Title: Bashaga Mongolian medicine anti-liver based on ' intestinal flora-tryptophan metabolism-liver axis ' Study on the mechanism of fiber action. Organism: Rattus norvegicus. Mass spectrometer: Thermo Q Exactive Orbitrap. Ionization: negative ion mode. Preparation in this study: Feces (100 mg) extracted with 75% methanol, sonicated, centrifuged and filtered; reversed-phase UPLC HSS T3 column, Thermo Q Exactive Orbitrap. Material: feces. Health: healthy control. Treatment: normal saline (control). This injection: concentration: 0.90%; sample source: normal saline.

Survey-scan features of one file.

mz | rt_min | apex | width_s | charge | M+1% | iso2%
378.7901 | 0.16 | 1.3e4 | 39 | - | - | -
293.7411 | 0.23 | 1.4e4 | 24 | - | - | -
102.9322 | 0.27 | 2.4e4 | 28 | - | - | -
202.8678 | 0.27 | 2.1e4 | 45 | - | - | -
351.8332 | 0.30 | 2.0e4 | 22 | - | - | -
267.9109 | 0.34 | 1.6e4 | 24 | - | - | -
177.9402 | 0.34 | 1.4e4 | 39 | - | - | -
364.7825 | 0.37 | 1.7e4 | 48 | - | - | -
393.7958 | 0.41 | 6.0e4 | 52 | - | - | -
269.8201 | 0.41 | 2.8e4 | 26 | - | - | -
252.8461 | 0.41 | 2.1e4 | 39 | - | - | -
162.8777 | 0.41 | 1.7e4 | 30 | - | - | -
125.8720 | 0.45 | 3.8e5 | 39 | - | - | -
292.9091 | 0.45 | 1.7e4 | 28 | - | - | -
180.9406 | 0.45 | 1.6e4 | 24 | - | - | -
206.9720 | 0.45 | 1.4e4 | 11 | - | - | -
318.8145 | 0.45 | 1.3e4 | 19 | - | - | -
258.9017 | 0.48 | 3.8e5 | 56 | - | - | -
243.8863 | 0.48 | 2.2e4 | 41 | - | - | -
298.7334 | 0.48 | 1.9e4 | 35 | - | - | -
242.8008 | 0.48 | 1.3e4 | 22 | - | - | -
515.7743 | 0.48 | 1.2e4 | 11 | - | - | -
116.9239 | 0.52 | 3.3e4 | 28 | - | - | -
314.7356 | 0.52 | 3.0e4 | 33 | - | - | -
244.9031 | 0.52 | 1.4e4 | 41 | - | - | -
149.0235 | 0.52 | 1.4e4 | 15 | - | - | -
263.8886 | 0.52 | 1.2e4 | 13 | - | - | -
249.9068 | 0.56 | 4.0e4 | 45 | - | - | -
118.9424 | 0.56 | 1.7e4 | 28 | - | - | -
267.8484 | 0.56 | 1.5e4 | 39 | - | - | -
207.8495 | 0.59 | 3.4e4 | 26 | - | - | -
208.9260 | 0.59 | 1.6e4 | 24 | - | - | -
159.9182 | 0.59 | 1.6e4 | 22 | - | - | -
333.8079 | 0.59 | 1.5e4 | 15 | - | - | -
321.8720 | 0.59 | 1.5e4 | 22 | - | - | -
253.8494 | 0.59 | 1.5e4 | 30 | - | - | -
307.8559 | 0.63 | 2.3e5 | 56 | - | - | -
251.8511 | 0.63 | 2.9e4 | 22 | - | - | -
168.9306 | 0.63 | 1.4e4 | 17 | - | - | -
296.8101 | 0.63 | 1.3e4 | 20 | - | - | -
307.8439 | 0.66 | 2.0e4 | 43 | - | - | -
210.8205 | 0.66 | 1.6e4 | 24 | - | - | -
322.8511 | 0.66 | 1.6e4 | 24 | - | - | -
392.8335 | 0.66 | 1.5e4 | 13 | - | - | -
215.8861 | 0.70 | 1.4e4 | 26 | - | - | -
374.7840 | 0.74 | 1.4e4 | 30 | - | - | -
234.8195 | 0.74 | 8.3e3 | 11 | - | - | -
103.9189 | 0.77 | 3.0e5 | 19 | - | - | -
333.7689 | 0.77 | 2.6e4 | 20 | - | - | -
160.8669 | 0.77 | 2.0e4 | 45 | - | - | -
228.8795 | 0.77 | 1.6e4 | 13 | - | - | -
164.0344 | 0.77 | 1.6e4 | 9 | - | - | -
137.8907 | 0.77 | 1.5e4 | 33 | - | - | -
315.8640 | 0.77 | 7.6e3 | 22 | - | - | -
196.9405 | 0.81 | 1.5e4 | 22 | - | - | -
261.8817 | 0.81 | 1.2e4 | 11 | - | - | -
102.9475 | 0.84 | 1.0e5 | 54 | - | - | -
232.9164 | 0.84 | 1.7e4 | 43 | - | - | -
178.8574 | 0.84 | 1.6e4 | 15 | - | - | -
223.8483 | 0.84 | 1.4e4 | 26 | - | - | -
178.8833 | 0.88 | 2.4e4 | 9 | - | - | -
113.0231 | 0.88 | 2.1e4 | 6 | - | - | -
213.8741 | 0.88 | 1.9e4 | 9 | - | - | -
325.8541 | 0.88 | 1.7e4 | 20 | - | - | -
241.8988 | 0.92 | 4.9e5 | 47 | - | - | -
292.8963 | 0.95 | 4.5e5 | 6 | - | - | -
136.8906 | 0.95 | 3.7e5 | 10 | - | - | -
197.8891 | 0.95 | 9.5e4 | 19 | - | - | -
148.9487 | 0.99 | 4.1e5 | 10 | - | - | -
314.8613 | 0.99 | 1.9e5 | 8 | - | - | -
519.8443 | 0.99 | 1.8e5 | 8 | - | - | -
142.9825 | 0.99 | 9.2e4 | 12 | - | - | -
286.9208 | 0.99 | 9.0e4 | 8 | - | - | -
117.9179 | 0.99 | 4.1e4 | 19 | - | - | -
322.9166 | 1.02 | 5.0e5 | 8 | - | - | -
298.8837 | 1.02 | 4.9e5 | 8 | - | - | -
131.9833 | 1.02 | 4.3e5 | 10 | - | - | -
234.9348 | 1.02 | 3.7e5 | 8 | - | - | -
375.9346 | 1.02 | 3.6e5 | 8 | - | - | -
376.9102 | 1.02 | 3.6e5 | 8 | - | - | -
270.9435 | 1.02 | 3.2e5 | 10 | - | - | -
420.8903 | 1.02 | 3.1e5 | 8 | - | - | -
147.9727 | 1.02 | 2.9e5 | 8 | - | - | -
344.8889 | 1.02 | 2.7e5 | 8 | - | - | -
266.9249 | 1.02 | 2.6e5 | 8 | - | - | -
443.9098 | 1.02 | 2.5e5 | 8 | - | - | -
458.8694 | 1.02 | 2.4e5 | 8 | - | - | -
216.9686 | 1.02 | 2.3e5 | 8 | - | - | -
307.9244 | 1.02 | 2.2e5 | 8 | - | - | -
316.8940 | 1.02 | 2.1e5 | 8 | - | - | -
131.9777 | 1.02 | 2.1e5 | 8 | - | - | -
292.9300 | 1.02 | 2.1e5 | 8 | - | - | -
503.8676 | 1.02 | 2.0e5 | 8 | - | - | -
299.8843 | 1.02 | 1.9e5 | 8 | - | - | -
236.9321 | 1.02 | 1.9e5 | 8 | - | - | -
377.9318 | 1.02 | 1.7e5 | 8 | - | - | -
392.8873 | 1.02 | 1.7e5 | 8 | - | - | -
376.9358 | 1.02 | 1.7e5 | 8 | - | - | -
460.8688 | 1.02 | 1.6e5 | 8 | - | - | -
428.8408 | 1.02 | 1.4e5 | 12 | - | - | -
